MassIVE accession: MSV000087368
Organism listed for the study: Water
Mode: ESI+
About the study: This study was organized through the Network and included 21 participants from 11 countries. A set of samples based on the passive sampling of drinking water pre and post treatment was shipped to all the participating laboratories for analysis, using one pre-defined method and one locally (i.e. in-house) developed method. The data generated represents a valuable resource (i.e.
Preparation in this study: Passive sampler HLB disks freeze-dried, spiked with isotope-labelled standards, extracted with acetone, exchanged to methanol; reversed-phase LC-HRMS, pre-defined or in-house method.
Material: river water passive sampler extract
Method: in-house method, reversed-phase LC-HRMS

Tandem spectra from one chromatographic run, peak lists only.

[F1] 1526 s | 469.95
MZ	236.1461	435.2426	435.2572	439.2320	439.2408	439.2497	439.2850	441.2616	443.2190	445.2488	447.2596	450.3170	450.3229	455.2670	465.2482	468.3268	468.3329	468.3420
Relative intensity	74	25	29	25	26	28	30	24	28	25	25	33	24	23	24	83	100	39

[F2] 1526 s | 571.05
MZ	513.2825	515.2437	520.3389	520.3614	520.3774	521.3386	521.3482	521.3610	521.3674	521.3835	522.3680	525.2405	529.2475	529.2668	543.2068	543.2133	543.2231	563.3129
Relative intensity	9	7	14	100	31	8	13	25	33	13	7	8	7	9	9	9	8	7

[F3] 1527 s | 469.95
MZ	107.0833	119.0836	121.1021	236.1482	236.1547	437.2923	439.2408	439.2791	443.2101	449.2243	450.3199	451.2887	453.2443	457.2521	463.2759	468.3147	468.3268	468.3481
Relative intensity	29	28	35	93	54	29	26	26	26	29	37	27	34	31	28	52	100	28

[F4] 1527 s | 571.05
MZ	513.2602	513.2729	515.2563	520.3486	520.3646	521.3610	521.3674	521.3771	521.3835	523.2669	523.2797	527.2534	527.2598	543.2002	543.2068	543.2166	543.2886	549.2505
Relative intensity	9	10	9	44	100	23	21	20	10	9	9	8	9	9	9	11	8	9

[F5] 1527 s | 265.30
MZ	91.0522	93.0659	105.0677	107.0833	119.0836	119.0866	131.0854	143.0833	145.0955	145.1005	155.0834	157.0988	159.1129	169.0967	169.1004	171.1127	171.1163	185.1306
Relative intensity	48	51	100	53	60	67	84	59	62	67	54	72	57	56	54	53	54	59

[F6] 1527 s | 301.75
MZ	79.0523	81.0684	93.0686	95.0852	105.0677	107.0833	107.0862	109.0989	119.0805	119.0851	121.0974	121.1005	131.0838	133.0974	145.0972	145.1022	157.0970	299.1953
Relative intensity	57	100	55	59	68	65	60	56	58	79	59	58	73	65	61	54	57	62

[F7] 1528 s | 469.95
MZ	119.0836	236.1438	236.1481	437.2598	439.2377	439.2524	441.2289	441.2643	450.3138	450.3197	450.3257	450.3346	451.2408	453.2411	453.2560	453.2680	468.3235	468.3327
Relative intensity	24	76	83	19	22	20	18	19	28	30	23	18	19	20	19	22	87	100

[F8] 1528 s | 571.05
MZ	511.2550	513.2314	513.2886	515.2593	520.3387	520.3451	520.3515	520.3611	521.3544	521.3608	521.3704	521.3768	525.2789	527.2241	527.2950	541.2712	543.2065	547.2648
Relative intensity	15	16	13	14	22	35	61	100	24	28	25	20	17	14	15	16	24	15

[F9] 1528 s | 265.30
MZ	67.0525	91.0508	105.0691	107.0833	109.0975	119.0836	121.0974	129.0679	131.0822	133.0974	143.0783	143.0817	145.0988	157.1005	159.1147	159.1182	171.1145	256.2963
Relative intensity	44	56	100	51	45	65	47	42	59	45	45	63	67	80	57	51	42	53

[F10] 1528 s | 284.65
MZ	81.0684	105.0648	105.0677	105.0705	119.0836	119.0866	131.0838	133.0974	133.1023	145.0988	157.0988	159.1165	171.1127	201.0518	201.0578	255.0795	283.0709	283.0756
Relative intensity	59	49	56	54	80	54	50	48	49	72	46	54	47	100	99	90	64	75

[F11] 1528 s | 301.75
MZ	81.0697	95.0839	105.0691	107.0833	109.0989	119.0836	121.0990	123.1141	131.0822	133.0974	143.0833	145.0972	145.1005	147.1148	157.0988	159.1147	299.1613	299.1953
Relative intensity	52	62	100	62	63	82	62	62	53	62	59	60	67	62	81	87	60	78

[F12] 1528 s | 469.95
MZ	133.0990	236.1438	236.1503	439.2465	441.2614	443.2158	445.2309	449.2241	449.2568	450.3138	450.3227	453.2889	453.2949	455.2518	457.2790	468.3023	468.3266	468.3418
Relative intensity	28	80	100	29	27	26	25	26	27	34	44	27	26	26	28	25	94	62

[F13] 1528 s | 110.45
MZ	51.0215	55.0532	55.9338	57.9337	58.0641	59.0719	59.9295	62.9288	62.9611	65.0377	71.9284	72.9356	77.0370	77.0407	80.9724	81.9367	89.9384	91.0522
Relative intensity	16	13	55	100	62	19	36	35	22	17	67	66	25	16	98	35	16	26

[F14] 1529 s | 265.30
MZ	93.0673	105.0677	107.0833	119.0821	119.0852	121.0990	129.0680	131.0822	131.0854	133.0635	143.0817	145.0989	157.0988	157.1024	159.1148	169.0968	171.1146	185.1307
Relative intensity	53	100	54	58	64	47	54	59	52	47	76	60	95	61	50	47	56	47

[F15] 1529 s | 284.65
MZ	105.0663	107.0833	109.0990	119.0821	119.0852	121.1006	133.0991	145.0972	157.0971	157.1006	169.1023	183.1172	195.1165	201.0479	201.0539	255.0797	283.0710	283.0757
Relative intensity	67	55	43	72	51	48	51	65	49	52	48	48	42	52	80	100	72	73

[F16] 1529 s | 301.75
MZ	69.0689	81.0697	95.0826	95.0853	105.0677	107.0848	119.0821	119.0852	121.1006	131.0822	134.0954	143.0834	145.1023	157.0988	159.1148	169.1004	171.1146	299.1590
Relative intensity	73	87	99	67	85	67	100	93	66	85	66	75	82	79	83	77	75	95

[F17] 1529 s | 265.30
MZ	105.0677	105.0706	119.0836	129.0664	131.0838	133.0618	133.0991	143.0817	143.0868	145.0989	145.1023	155.0835	157.0988	159.1130	169.0968	171.1146	185.1288	197.1298
Relative intensity	100	85	73	47	74	51	49	56	62	56	53	46	69	56	46	50	62	45

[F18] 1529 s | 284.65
MZ	93.0687	105.0677	107.0833	119.0836	131.0838	131.0871	133.0959	133.1007	145.0972	155.0853	157.0988	159.1165	201.0499	201.0559	255.0774	255.0819	283.0710	283.0757
Relative intensity	49	74	57	55	43	41	47	45	49	42	45	39	55	45	82	100	62	60

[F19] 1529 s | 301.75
MZ	81.0659	95.0839	105.0677	107.0833	119.0821	119.0852	121.0990	131.0838	133.1007	143.0851	145.0972	157.0988	157.1024	159.1148	171.1127	185.1307	195.1106	299.1954
Relative intensity	64	69	100	85	81	62	70	73	74	59	71	92	80	65	69	56	57	80

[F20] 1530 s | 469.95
MZ	109.0975	119.0821	121.0990	147.1132	185.0925	185.1288	236.1418	236.1483	437.2541	437.2864	439.2379	439.2468	439.2791	441.2498	449.2660	465.2633	468.3238	468.3299
Relative intensity	49	37	52	45	39	38	77	81	54	43	44	42	42	42	38	43	61	100

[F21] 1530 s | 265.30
MZ	95.0853	105.0678	105.0706	107.0833	119.0852	121.0960	131.0823	133.0619	133.0651	133.0991	143.0835	145.0990	157.0989	159.1130	159.1166	169.1005	171.1146	185.1289
Relative intensity	58	100	100	76	90	59	94	100	69	63	81	95	82	54	61	58	63	50

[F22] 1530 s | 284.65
MZ	105.0663	105.0692	107.0833	107.0863	119.0821	119.0883	121.1006	133.0975	133.1008	145.0990	157.1024	159.1130	171.1165	201.0500	201.0539	255.0820	283.0687	283.0735
Relative intensity	64	48	46	50	71	58	46	60	47	50	55	55	55	50	48	100	63	81

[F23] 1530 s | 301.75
MZ	105.0692	107.0833	109.1005	119.0821	119.0852	121.0975	131.0839	133.0975	133.1008	134.0955	134.0987	143.0851	145.0973	157.1006	159.1130	159.1183	171.1128	299.2004
Relative intensity	100	59	55	75	73	67	63	78	78	99	67	54	63	60	66	56	68	58

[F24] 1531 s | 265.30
MZ	93.0673	105.0663	105.0692	119.0821	121.0990	131.0839	133.0587	133.0635	133.0667	133.0991	143.0851	145.1007	155.0836	157.0989	159.1148	171.1128	173.1315	197.1338
Relative intensity	47	100	93	69	50	71	50	73	48	60	67	76	48	70	68	52	49	46

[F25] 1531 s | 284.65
MZ	105.0678	105.0706	107.0833	119.0791	119.0821	119.0867	121.0990	133.0991	143.0835	145.0990	171.1146	183.1172	197.1318	201.0520	255.0775	255.0820	283.0687	283.0735
Relative intensity	71	60	62	62	75	81	60	83	64	87	61	60	81	58	100	72	77	79

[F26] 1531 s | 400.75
MZ	107.0848	109.0961	109.0990	119.0821	119.0852	121.0990	133.0975	133.1008	145.0956	145.0990	147.1132	159.1148	209.1299	343.0734	381.2384	383.2201	385.2372	397.2357
Relative intensity	61	61	67	74	100	69	61	65	62	66	72	70	66	73	61	65	66	63

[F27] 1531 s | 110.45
MZ	51.0226	55.0522	55.9338	57.9337	58.0641	59.0719	59.9285	62.9277	62.9612	65.0377	71.9284	72.9357	77.0371	79.0524	80.9725	81.9367	89.9385	91.0523
Relative intensity	14	9	55	100	46	19	31	25	12	14	63	58	26	12	51	31	12	18

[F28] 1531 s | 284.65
MZ	93.0674	105.0649	105.0678	107.0834	119.0822	119.0852	121.0975	131.0855	133.0992	143.0835	145.0973	145.1007	159.1131	169.0987	171.1129	195.1127	201.0520	255.0798
Relative intensity	58	57	79	90	74	69	62	61	59	66	89	73	65	59	90	57	100	75

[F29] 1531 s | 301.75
MZ	81.0685	95.0840	105.0692	107.0819	119.0837	121.0991	133.1008	134.0939	145.0973	145.1007	147.1116	155.0801	159.1131	169.0987	171.1147	195.1166	297.1423	299.1981
Relative intensity	73	76	83	80	100	62	72	67	66	88	59	66	82	62	64	58	62	84

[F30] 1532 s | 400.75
MZ	107.0848	119.0837	121.0960	121.0991	133.1008	135.1168	145.0990	147.1167	149.0215	157.1007	159.1149	159.1184	171.1165	175.1100	373.2249	383.2175	391.2206	393.2391
Relative intensity	90	78	100	77	85	71	88	81	69	72	74	70	66	73	68	62	66	63

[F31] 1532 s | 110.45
MZ	51.0216	55.9328	56.9410	57.9337	58.0641	59.0708	59.9285	62.9277	62.9623	71.9284	72.9357	77.0371	79.0537	80.9725	81.9354	89.9398	91.0523	105.0678
Relative intensity	11	50	11	100	51	23	31	26	11	66	65	26	11	50	33	13	25	11

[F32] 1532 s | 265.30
MZ	93.0687	105.0678	105.0707	107.0848	119.0837	121.1006	129.0665	131.0823	133.0636	133.0976	143.0835	145.0990	157.0972	157.1007	159.1131	159.1166	171.1147	181.0977
Relative intensity	45	100	61	48	68	44	44	64	49	55	72	71	67	81	49	46	56	44

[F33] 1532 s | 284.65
MZ	69.0689	93.0687	105.0664	105.0692	107.0834	107.0863	119.0837	131.0807	131.0839	133.0992	145.0990	147.1150	157.0989	159.1131	159.1166	169.1006	171.1165	201.0520
Relative intensity	49	41	72	58	59	42	72	39	55	41	69	41	50	42	44	42	42	100

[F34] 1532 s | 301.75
MZ	105.0678	107.0848	109.1005	119.0837	119.0868	121.0991	133.0976	133.1008	135.0792	143.0852	145.0990	145.1024	157.0989	159.1131	195.1127	197.1299	297.1472	299.2005
Relative intensity	98	69	68	72	71	88	64	100	89	68	92	63	80	93	73	65	65	70

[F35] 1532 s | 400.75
MZ	81.0673	107.0848	109.0976	119.0822	119.0852	121.1006	133.1024	135.1135	145.0990	157.0989	159.1166	161.0938	175.1100	207.0258	379.2237	387.2156	395.2210	397.2275
Relative intensity	91	69	96	100	89	71	90	70	66	82	91	73	75	72	70	69	67	68

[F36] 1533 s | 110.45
MZ	55.9327	57.9337	58.0641	59.0708	59.0729	59.9295	62.9266	62.9589	62.9622	64.9256	65.0377	71.9284	72.9368	77.0370	79.0536	80.9724	81.9367	91.0522
Relative intensity	44	100	58	15	18	35	24	11	10	11	13	64	57	26	11	54	32	25

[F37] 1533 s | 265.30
MZ	95.0839	105.0677	107.0848	119.0836	121.1006	129.0664	131.0838	133.0991	143.0834	145.0989	147.1132	155.0835	157.1006	159.1130	159.1165	171.1109	171.1182	173.1314
Relative intensity	59	94	71	100	59	56	76	58	78	64	54	54	80	53	54	67	66	57

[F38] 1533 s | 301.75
MZ	69.0689	81.0685	105.0692	107.0848	119.0821	121.0990	131.0838	133.1007	143.0801	143.0851	145.0989	157.1006	159.1165	181.0995	199.1415	297.1446	297.1542	299.1978
Relative intensity	54	57	76	80	84	60	62	56	60	59	65	53	53	60	56	100	70	57

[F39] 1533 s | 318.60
MZ	95.0839	98.9808	98.9864	105.0692	109.0975	119.0790	119.0821	119.0852	121.1021	133.0991	143.0851	145.0989	157.0988	159.1130	171.1164	313.1748	313.1798	315.1954
Relative intensity	44	100	62	57	45	43	71	51	38	44	38	51	37	38	47	51	49	45

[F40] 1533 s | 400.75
MZ	105.0677	107.0833	109.0975	109.1004	119.0821	119.0867	121.0975	133.0991	145.0972	159.1130	161.0954	197.1337	207.0277	375.2017	379.2317	381.2328	383.1898	383.2200
Relative intensity	68	65	66	67	74	75	82	100	71	63	60	60	84	77	59	66	62	59

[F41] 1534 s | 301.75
MZ	69.0677	81.0685	95.0853	105.0677	107.0833	119.0821	121.0990	133.1007	135.0791	145.0989	147.1132	157.1006	157.1041	159.1148	195.1145	297.1470	297.1542	299.1930
Relative intensity	84	67	64	78	87	100	85	62	62	64	59	64	65	74	72	79	61	63

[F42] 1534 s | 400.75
MZ	105.0692	107.0833	109.1004	119.0836	121.0990	123.1142	133.0991	143.0851	145.0972	147.1132	149.0196	159.1148	173.1277	201.1275	207.0257	377.2085	381.2054	397.2664
Relative intensity	81	97	63	100	68	72	68	60	75	62	66	78	63	62	59	62	59	67

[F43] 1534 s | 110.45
MZ	51.0215	55.0532	55.9338	57.9337	58.0641	59.0719	59.9285	62.9288	62.9600	62.9622	65.0366	71.9284	72.9356	77.0370	80.9724	81.9367	89.9397	91.0536
Relative intensity	12	9	56	100	46	16	28	23	9	14	10	56	57	23	53	26	10	16

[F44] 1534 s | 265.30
MZ	93.0687	105.0677	107.0833	119.0836	129.0680	131.0822	133.0991	143.0818	143.0868	145.0956	145.0989	145.1023	155.0835	157.1006	159.1130	159.1165	169.0986	171.1146
Relative intensity	66	84	77	91	61	91	79	89	60	71	72	71	63	100	56	61	58	57

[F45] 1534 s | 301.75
MZ	81.0685	95.0812	105.0677	119.0836	121.0975	121.1006	131.0822	133.0975	143.0818	145.0989	145.1023	157.0989	159.1130	183.1153	209.1278	277.0823	297.1470	297.1809
Relative intensity	73	65	81	82	67	62	68	63	60	82	62	74	89	80	59	61	100	64

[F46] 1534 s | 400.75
MZ	105.0692	107.0833	107.0862	109.0961	109.1005	119.0836	121.0990	121.1021	133.0991	135.1134	145.1006	157.0989	159.1148	159.1183	171.1146	381.2000	381.2438	383.2256
Relative intensity	73	100	73	65	74	92	75	79	64	59	76	70	84	65	66	63	65	60

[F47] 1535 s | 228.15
MZ	55.0532	81.0685	91.0522	93.0687	105.0677	107.0833	119.0821	129.0664	131.0822	133.0975	133.1007	143.0818	143.0851	145.0972	145.1006	147.1149	155.0835	157.0989
Relative intensity	51	46	71	47	100	59	91	44	62	80	80	56	55	48	49	46	46	56

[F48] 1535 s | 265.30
MZ	81.0685	105.0649	105.0692	107.0833	119.0806	119.0836	121.0990	129.0680	131.0822	133.0991	143.0818	145.0972	145.1006	155.0818	157.0989	169.1005	171.1128	173.1314
Relative intensity	50	62	84	66	75	100	57	53	67	65	79	79	74	54	84	57	69	56

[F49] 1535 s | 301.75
MZ	105.0677	109.0990	119.0806	119.0836	121.0990	133.0959	133.0991	135.0792	143.0801	145.0989	157.0953	157.0989	169.1005	195.1146	297.1398	297.1494	299.1955	299.2003
Relative intensity	90	67	82	89	100	65	87	70	67	80	80	69	67	72	71	76	84	68

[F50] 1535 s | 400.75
MZ	105.0663	107.0833	109.1005	119.0836	121.0990	121.1021	133.0975	133.1007	135.1134	145.0972	147.1149	149.0951	159.1148	161.0919	169.0986	171.1146	175.1099	381.2109
Relative intensity	72	76	68	100	91	66	88	65	68	84	68	70	98	70	66	74	84	74

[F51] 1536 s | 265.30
MZ	81.0685	105.0648	105.0677	119.0852	121.0990	131.0838	133.0991	143.0851	145.0989	157.0953	157.0988	159.1148	169.0986	171.1127	171.1164	173.1314	183.1134	199.1494
Relative intensity	58	63	97	91	61	71	56	91	68	55	100	76	76	49	54	53	51	54

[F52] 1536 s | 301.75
MZ	55.0532	105.0663	107.0833	109.0990	119.0821	119.0867	121.0990	133.0991	143.0834	145.0972	145.1023	147.1149	157.0971	173.0926	183.1134	187.1092	277.0822	297.1470
Relative intensity	58	66	75	59	66	62	75	69	94	68	74	61	100	62	66	65	63	83

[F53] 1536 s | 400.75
MZ	107.0819	107.0848	109.0975	109.1004	119.0836	121.0990	121.1021	133.0991	135.0791	135.1151	145.0955	147.1132	157.0971	159.1112	159.1148	173.0963	373.2029	377.2467
Relative intensity	62	68	58	82	100	77	61	71	69	69	58	57	70	66	91	56	55	56

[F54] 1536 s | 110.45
MZ	51.0215	55.9338	57.9337	58.0641	59.0729	59.9295	62.9288	62.9600	65.0377	71.9284	72.9368	77.0370	79.0524	80.9724	81.9366	89.9371	91.0522	98.9822
Relative intensity	15	44	100	48	16	30	26	13	12	66	63	30	14	49	28	12	23	11

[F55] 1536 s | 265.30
MZ	105.0663	105.0692	107.0819	107.0848	119.0836	121.0990	131.0822	133.0959	133.1007	143.0817	143.0851	145.0972	155.0818	157.0971	159.1130	169.0986	171.1146	256.2986
Relative intensity	86	84	70	75	77	66	77	55	61	78	100	86	59	99	77	71	64	55

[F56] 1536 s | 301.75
MZ	55.0532	81.0697	95.0853	105.0648	107.0819	109.0975	119.0821	119.0852	121.0975	131.0822	133.0991	145.0989	157.0953	157.1006	159.1165	169.0986	183.1153	299.2027
Relative intensity	100	75	77	86	88	75	96	90	86	87	93	94	82	77	94	77	82	81

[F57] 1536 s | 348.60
MZ	69.0700	88.0195	98.9808	98.9836	105.0677	107.0819	107.0848	109.0960	109.0990	119.0836	121.0975	133.0991	145.0989	157.1006	159.1130	161.0936	171.1164	173.1314
Relative intensity	40	41	100	100	45	46	41	42	38	63	51	48	49	49	49	36	37	35

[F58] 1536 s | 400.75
MZ	81.0685	95.0853	107.0819	109.0990	119.0836	121.0990	123.0799	131.0838	133.0991	133.1023	145.0972	145.1006	147.1115	157.0988	159.1112	159.1148	171.1146	399.2079
Relative intensity	61	77	100	70	87	63	60	58	76	72	59	58	71	56	65	55	55	58

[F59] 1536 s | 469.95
MZ	95.0826	107.0833	109.0990	133.0991	135.1134	159.1148	435.2572	437.2658	439.2497	439.2820	441.2616	446.3397	446.3456	451.2440	451.2857	453.2263	459.2416	467.2823
Relative intensity	54	67	100	57	57	67	64	64	70	64	56	96	69	67	57	74	55	61

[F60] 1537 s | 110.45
MZ	51.0215	55.0532	55.9338	57.9337	58.0641	59.0708	59.9296	62.9266	65.0366	71.9284	72.9357	77.0383	79.0524	80.9712	81.9354	89.9384	91.0523	105.0678
Relative intensity	14	11	53	100	52	20	30	24	15	66	66	28	14	30	32	14	27	11

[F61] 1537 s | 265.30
MZ	105.0663	105.0692	117.0670	119.0821	119.0867	131.0839	133.0959	143.0818	143.0852	145.0973	145.1007	155.0853	156.0905	157.0989	159.1113	159.1148	171.1128	183.1154
Relative intensity	89	98	67	100	68	76	64	98	60	77	75	66	66	93	61	61	68	63

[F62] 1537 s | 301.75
MZ	55.0522	81.0685	95.0840	105.0678	107.0819	119.0837	121.0991	131.0823	131.0855	133.0992	143.0801	145.0990	157.0989	159.1131	171.1183	183.1154	299.1956	299.2053
Relative intensity	62	58	72	59	100	77	73	63	61	62	60	65	64	61	56	59	64	62

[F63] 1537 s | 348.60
MZ	88.0209	98.9822	105.0663	107.0848	109.0990	119.0837	121.0975	131.0823	133.0959	133.0992	145.0990	147.1133	147.1167	157.1007	159.1148	183.1154	328.3582	345.0995
Relative intensity	44	100	54	59	47	68	63	48	51	77	63	48	51	62	54	63	49	45

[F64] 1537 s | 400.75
MZ	81.0685	95.0840	105.0692	107.0834	109.0976	109.1020	119.0837	121.0975	121.1006	133.0992	145.0990	159.1131	159.1184	161.0937	173.1333	373.2004	381.2056	385.2346
Relative intensity	66	70	72	71	84	61	65	72	61	100	79	77	66	71	67	60	64	63

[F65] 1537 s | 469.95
MZ	107.0805	109.0961	145.0990	435.2340	437.2397	437.2573	439.2764	441.2500	441.2648	443.2429	446.3399	446.3458	453.2505	453.2654	455.3062	457.2043	457.2614	463.2610
Relative intensity	60	59	63	68	70	61	66	63	69	68	85	100	71	66	60	63	63	71

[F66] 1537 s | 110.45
MZ	51.0215	55.0532	55.9327	57.9337	58.0641	59.0719	59.9285	62.9277	65.0366	71.9284	72.9357	77.0383	79.0524	80.9725	81.9367	89.9371	91.0536	105.0692
Relative intensity	16	11	54	100	56	19	33	28	14	65	71	35	15	27	29	13	30	12

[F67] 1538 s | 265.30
MZ	81.0685	105.0678	107.0819	107.0848	119.0837	121.0991	131.0807	131.0855	133.0975	143.0801	143.0835	145.0973	155.0818	157.0989	159.1148	169.1005	171.1128	197.1299
Relative intensity	57	88	75	81	83	63	71	70	72	68	100	82	76	86	69	70	77	57

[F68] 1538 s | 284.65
MZ	81.0672	105.0678	107.0834	115.0524	119.0837	119.0883	123.0769	131.0807	131.0839	133.0992	143.0835	145.0973	145.1024	157.0989	171.1147	193.1000	195.1147	201.0520
Relative intensity	62	68	84	62	81	59	62	71	73	80	90	89	72	61	66	65	62	100

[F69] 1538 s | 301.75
MZ	105.0678	119.0821	121.0991	131.0839	133.0975	133.1008	143.0835	145.0956	145.0990	157.0972	157.1007	159.1166	169.0950	169.0987	195.1147	297.1447	299.1956	299.2004
Relative intensity	84	84	66	68	70	66	70	66	100	67	81	68	67	71	77	66	68	71

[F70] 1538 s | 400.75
MZ	95.0840	105.0663	107.0848	109.0961	109.0990	109.1020	119.0837	121.0991	133.0992	145.0973	157.1007	159.1113	173.1278	199.1119	385.2401	387.2128	389.2210	397.2330
Relative intensity	61	61	83	54	64	67	94	69	100	64	55	53	56	52	55	53	52	59

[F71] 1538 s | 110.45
MZ	51.0215	55.0532	55.9338	56.9410	57.9336	58.0641	59.0708	59.9295	62.9277	65.0365	71.9284	72.9356	77.0370	79.0524	80.9737	81.9354	89.9384	91.0535
Relative intensity	20	11	56	10	100	57	16	34	34	15	68	61	31	13	22	30	11	31

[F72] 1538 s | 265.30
MZ	81.0659	105.0677	105.0706	107.0833	119.0836	121.0975	131.0822	143.0834	145.0955	145.0989	155.0835	157.0970	157.1023	159.1130	169.0986	171.1145	183.1152	197.1317
Relative intensity	56	86	86	92	100	58	69	91	64	70	55	100	61	71	66	77	54	62

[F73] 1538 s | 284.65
MZ	93.0686	105.0677	107.0833	109.0638	109.0975	119.0836	123.0783	133.1007	143.0834	145.0972	145.1006	157.0970	159.1130	169.0986	171.1127	183.1171	201.0499	201.0538
Relative intensity	47	100	80	49	48	90	48	95	53	58	63	57	60	59	66	47	48	56

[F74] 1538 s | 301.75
MZ	95.0812	105.0691	105.0720	107.0818	107.0847	109.0990	119.0821	119.0851	121.0990	131.0838	133.0991	145.0972	157.0988	159.1130	171.1145	183.1152	209.1277	299.1978
Relative intensity	73	89	59	70	63	55	100	82	72	72	59	84	71	59	70	58	58	58
